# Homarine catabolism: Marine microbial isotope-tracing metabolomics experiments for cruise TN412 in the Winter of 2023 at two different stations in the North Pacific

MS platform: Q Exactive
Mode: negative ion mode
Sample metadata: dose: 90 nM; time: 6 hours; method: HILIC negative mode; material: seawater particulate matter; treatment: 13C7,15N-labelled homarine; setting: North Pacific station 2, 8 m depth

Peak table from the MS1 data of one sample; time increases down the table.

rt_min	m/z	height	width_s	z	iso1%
17.46	338.896	5.3e4	6	-	-
17.46	173.977	4.2e4	12	-	-
17.47	209.009	2.2e5	11	-	-
17.47	149.035	4.8e4	7	-	-
17.47	78.918	4.4e4	23	-	-
17.50	169.098	4.1e4	11	-	-
17.52	237.124	4.4e4	42	-	-
17.52	129.030	4.2e4	12	-	-
17.57	61.036	6.8e4	49	-	-
17.58	61.001	2.8e5	7	-	-
17.58	97.040	2.7e5	36	-	-
17.58	211.912	6.4e4	9	-	-
17.58	177.041	5.1e4	18	-	-
17.58	176.057	5.0e4	28	-	-
17.58	243.100	4.9e4	6	-	-
17.58	212.236	4.6e4	11	-	-
17.58	108.044	4.3e4	18	-	-
17.58	116.034	4.2e4	48	-	-
17.58	346.878	4.2e4	22	-	-
17.58	232.084	4.0e4	7	-	-
17.60	61.017	4.6e5	7	-	-
17.61	61.017	3.4e5	11	-	-
17.61	143.035	5.0e4	13	-	-
17.61	141.030	4.7e4	15	-	-
17.61	203.928	4.3e4	28	-	-
17.63	188.939	4.1e4	31	-	-
17.64	121.051	3.9e5	16	-	-
17.64	76.987	1.9e5	4	-	-
17.64	135.019	4.3e4	56	-	-
17.66	286.889	5.3e4	22	-	-
17.66	208.950	4.5e4	14	-	-
17.69	99.925	8.4e4	14	-	-
17.69	136.891	5.0e4	12	-	-
17.71	117.928	2.5e5	14	-	-
17.71	194.906	1.5e5	14	-	-
17.71	134.894	1.3e5	13	-	-
17.71	114.933	9.7e4	18	-	-
17.71	118.926	7.1e4	15	-	-
17.71	244.904	5.8e4	83	-	-
17.74	315.883	4.2e4	9	-	-
17.75	338.896	4.5e4	16	-	-
17.77	102.055	5.4e4	92	-	-
17.77	126.030	4.3e4	15	-	-
17.77	78.918	4.3e4	18	-	-
17.78	61.002	1.2e5	7	-	-
17.78	61.036	6.1e4	31	-	-
17.78	174.974	5.7e4	22	-	-
17.78	162.959	5.7e4	54	-	-
17.78	222.930	5.2e4	108	-	-
17.80	107.037	6.8e4	28	-	-
17.80	230.105	5.3e4	21	-	-
17.80	71.013	4.2e4	8	-	-
17.82	150.959	4.1e4	40	-	-
17.82	262.908	4.1e4	27	-	-
17.83	115.014	4.8e4	20	-	-
17.85	93.008	2.8e5	22	-	-
17.85	116.024	1.7e5	22	-	-
17.85	108.039	8.3e4	10	-	-
17.85	84.027	7.1e4	13	-	-
17.85	115.050	4.6e4	8	-	-
17.85	153.030	4.1e4	15	-	-
17.86	122.035	4.4e5	27	1	7
17.86	120.019	9.0e4	90	-	-
17.86	180.077	4.9e4	32	-	-
17.86	132.019	4.9e4	18	-	-
17.86	143.035	4.7e4	21	-	-
17.88	190.062	4.8e4	5	-	-
17.88	129.030	4.6e4	33	-	-
17.88	123.067	4.1e4	8	-	-
17.89	158.046	7.5e4	11	-	-
17.89	153.066	4.0e4	7	-	-
17.91	200.057	6.5e4	25	-	-
17.91	97.003	4.9e4	23	-	-
17.91	162.030	4.8e4	18	-	-
17.91	155.036	4.5e4	12	-	-
17.91	119.035	4.3e4	6	-	-
17.92	164.939	4.3e4	31	-	-
17.94	149.962	4.8e4	62	-	-
17.96	123.030	6.0e4	15	-	-
17.96	94.040	5.8e4	40	-	-
17.96	158.035	5.4e4	40	-	-
17.97	61.004	5.0e4	30	-	-
17.99	87.019	5.9e4	94	-	-
18.00	156.056	6.8e4	18	-	-
18.00	135.019	4.1e4	37	-	-
18.02	112.936	4.6e5	8	-	-
18.02	135.944	3.1e5	73	-	-
18.02	98.035	1.2e5	17	-	-
18.02	76.003	7.2e4	21	-	-
18.02	152.917	5.5e4	12	-	-
18.02	147.056	5.0e4	27	-	-
18.02	174.940	4.7e4	60	-	-
18.03	117.020	8.6e4	19	-	-
18.05	131.043	4.3e4	8	-	-
18.05	146.024	4.2e4	29	-	-
18.07	121.059	5.0e4	9	-	-
18.07	176.082	4.7e4	30	-	-
18.07	126.030	4.6e4	14	-	-
18.07	203.929	4.1e4	16	-	-
18.08	158.072	6.0e4	158	-	-
18.08	93.045	5.7e4	26	-	-
18.08	232.084	4.2e4	15	-	-
18.10	180.958	1.7e5	401	-	-
18.10	184.937	7.1e4	43	-	-
18.10	78.918	4.3e4	36	-	-
18.11	61.003	6.1e4	7	-	-
18.14	71.013	5.1e4	12	-	-
18.14	304.921	4.3e4	90	-	-
18.16	176.057	4.8e4	30	-	-
18.19	214.081	1.4e5	163	-	-
18.19	211.912	5.2e4	21	-	-
18.21	61.036	5.7e4	20	-	-
18.21	230.105	4.2e4	14	-	-
18.25	137.940	1.4e5	53	-	-
18.25	147.056	4.4e4	9	-	-
18.25	121.059	4.3e4	17	-	-
18.27	107.037	5.7e4	20	-	-
18.27	286.889	5.2e4	69	-	-
18.30	346.878	4.5e4	27	-	-
18.30	190.918	4.5e4	34	-	-
18.36	248.922	4.7e4	8	-	-
18.39	143.035	5.9e4	7	-	-
18.39	322.919	4.9e4	49	-	-
18.41	61.017	3.3e5	7	-	-
18.42	61.005	4.7e4	9	-	-
18.42	150.959	4.1e4	59	-	-
18.44	135.019	4.6e4	6	-	-
18.45	76.987	1.5e5	5	-	-
18.45	109.941	5.6e4	33	-	-
18.45	85.040	5.3e4	49	-	-
18.45	149.054	4.8e4	60	-	-
18.45	115.014	4.6e4	14	-	-
18.45	141.030	4.5e4	18	-	-
18.47	99.055	4.2e4	30	-	-
18.49	61.017	4.2e5	8	-	-
18.52	61.001	3.4e5	12	-	-
18.52	73.016	4.7e4	24	-	-
18.53	162.959	5.5e4	58	-	-
18.53	256.947	4.7e4	54	-	-
18.56	140.965	2.2e5	280	-	-
18.56	61.027	6.6e4	17	-	-
18.56	265.910	6.5e4	56	-	-
18.56	232.924	5.0e4	32	-	-
18.58	129.091	9.2e4	16	-	-
18.58	61.036	6.0e4	27	-	-
18.58	322.919	4.9e4	9	-	-
18.59	256.911	6.5e4	32	-	-
18.59	211.912	5.9e4	22	-	-
18.61	61.017	2.5e5	6	-	-
18.61	145.097	6.8e4	20	-	-
18.61	289.897	5.6e4	14	-	-
18.64	169.098	4.4e4	25	-	-
18.66	61.027	7.9e4	19	-	-
18.66	315.884	4.1e4	24	-	-
18.66	129.030	4.0e4	23	-	-
18.67	162.030	5.2e4	73	-	-
18.67	168.077	4.1e4	7	-	-
18.72	211.073	4.7e4	28	-	-
18.74	171.138	5.0e4	30	-	-
18.75	192.972	5.4e4	27	-	-
18.77	280.906	9.8e4	118	-	-
18.77	245.914	7.1e4	48	-	-
18.78	237.124	4.4e4	15	-	-
18.80	214.081	1.1e5	16	-	-
18.83	121.051	4.4e5	22	-	-
18.83	238.949	9.5e4	134	-	-
18.83	177.041	5.7e4	32	-	-
18.83	119.043	4.6e4	13	-	-
18.84	61.017	4.2e5	7	-	-
18.84	211.912	5.4e4	6	-	-
18.84	172.051	5.2e4	5	-	-
18.86	61.017	2.3e5	10	-	-
18.86	256.891	4.1e4	21	-	-
18.88	119.024	1.7e5	25	-	-
18.88	230.105	5.4e4	18	-	-
18.88	248.922	4.6e4	8	-	-
18.89	265.910	4.9e4	13	-	-
18.91	121.059	5.2e4	37	-	-
18.91	232.084	4.7e4	13	-	-
18.91	155.045	4.7e4	59	-	-
18.91	346.877	4.6e4	8	-	-
18.92	115.050	4.1e4	31	-	-
18.97	203.929	6.5e4	11	-	-
18.97	61.027	5.8e4	6	-	-
18.97	167.057	4.8e4	26	-	-
18.97	208.950	4.1e4	7	-	-
19.00	196.062	7.9e4	7	-	-
19.00	148.062	4.7e4	27	-	-
19.00	190.062	4.2e4	23	-	-
19.02	117.020	8.2e4	7	-	-
19.02	176.082	6.9e4	7	-	-
19.02	199.074	5.1e4	37	-	-
19.02	108.044	4.5e4	44	-	-
19.02	242.105	4.2e4	21	-	-
19.03	78.958	1.1e5	6	-	-
19.05	190.918	5.0e4	16	-	-
19.08	260.874	1.3e5	12	-	-
19.08	260.861	6.9e4	11	-	-
19.08	208.902	5.0e4	12	-	-
19.09	78.958	1.8e5	9	-	-
